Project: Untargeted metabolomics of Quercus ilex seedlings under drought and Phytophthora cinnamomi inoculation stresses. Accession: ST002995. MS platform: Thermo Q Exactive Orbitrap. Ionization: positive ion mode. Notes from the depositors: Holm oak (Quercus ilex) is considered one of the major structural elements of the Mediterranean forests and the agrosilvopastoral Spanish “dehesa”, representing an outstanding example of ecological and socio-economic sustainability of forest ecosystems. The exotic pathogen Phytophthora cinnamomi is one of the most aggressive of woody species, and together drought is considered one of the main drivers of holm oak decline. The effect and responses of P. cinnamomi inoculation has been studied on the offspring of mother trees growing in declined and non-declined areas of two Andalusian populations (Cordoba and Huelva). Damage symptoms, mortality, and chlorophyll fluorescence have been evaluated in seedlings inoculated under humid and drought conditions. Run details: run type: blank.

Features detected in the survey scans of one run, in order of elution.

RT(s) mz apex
648 284.2943 4.6e5
648 354.4088 4.0e5
648 206.9872 3.0e5
648 429.3179 2.6e5
649 457.3490 1.7e6
649 501.3753 1.1e6
649 115.0364 2.7e5
649 109.0629 2.6e5
649 413.3230 2.0e6
649 395.2551 4.3e5
649 389.2504 3.9e5
649 227.0886 3.4e5
649 303.2889 3.2e5
649 201.0997 3.2e5
649 131.9501 3.2e5
649 174.0815 3.1e5
649 346.9571 2.9e5
649 405.2594 2.9e5
649 127.0476 2.7e5
649 301.1229 2.5e5
649 275.0734 2.5e5
649 155.0006 2.4e5
650 340.3933 1.7e6
650 438.5025 3.0e5
650 210.0181 2.6e5
650 167.0492 2.4e5
650 326.3777 3.8e5
650 309.2398 3.3e5
650 161.0959 2.3e5
650 408.3077 1.4e6
650 365.3020 1.2e6
650 250.1773 6.6e5
650 228.1956 6.4e5
650 136.0040 2.6e5
651 133.0394 2.9e5
651 152.0457 2.5e5
651 568.1906 3.4e5
651 223.1302 2.5e5
651 307.2241 2.3e5
651 363.2865 3.2e5
651 241.1769 2.5e5
651 206.9873 2.3e5
652 128.1431 2.8e5
652 217.0680 3.1e5
652 150.1275 3.1e5
652 181.0006 2.8e5
652 277.2133 2.3e5
652 193.1310 2.6e5
652 268.2710 2.5e5
653 377.2114 3.8e5
653 467.2970 3.3e5
653 181.0287 3.0e5
653 100.1118 2.5e5
653 301.1229 2.4e5
653 262.2525 2.4e5
653 225.9993 2.8e5
653 226.9000 2.5e5
653 120.1016 2.4e5
653 489.2635 2.3e5
653 305.2446 1.6e6
653 365.2655 4.8e5
653 201.0997 3.3e5
653 349.2706 3.1e5
654 628.8579 3.4e5
654 130.0174 3.1e5
654 133.0392 2.8e5
654 230.8893 2.5e5
654 199.0573 2.4e5
654 96.0418 2.9e5
654 340.9314 2.9e5
654 430.8623 2.8e5
654 696.8453 2.5e5
654 255.2315 2.5e5
654 140.9955 2.4e5
654 109.1009 2.3e5
654 397.2919 5.1e5
654 447.2561 3.9e5
654 159.9685 3.8e5
654 189.0430 2.9e5
654 115.0364 2.6e5
654 325.2345 2.5e5
654 508.8561 2.3e5
654 207.0988 2.3e5
654 408.3077 8.0e5
654 250.1773 5.4e5
654 411.3074 3.5e5
654 131.1622 2.8e5
654 278.9226 2.6e5
655 201.1191 3.9e5
655 455.3333 3.8e5
655 354.2690 3.1e5
655 197.1144 3.0e5
655 127.0476 2.9e5
655 243.1200 2.5e5
655 367.2812 1.8e6
655 237.0739 2.9e5
656 315.2289 7.9e5
656 377.3019 3.6e5
656 591.2704 3.3e5
656 346.9568 2.2e5
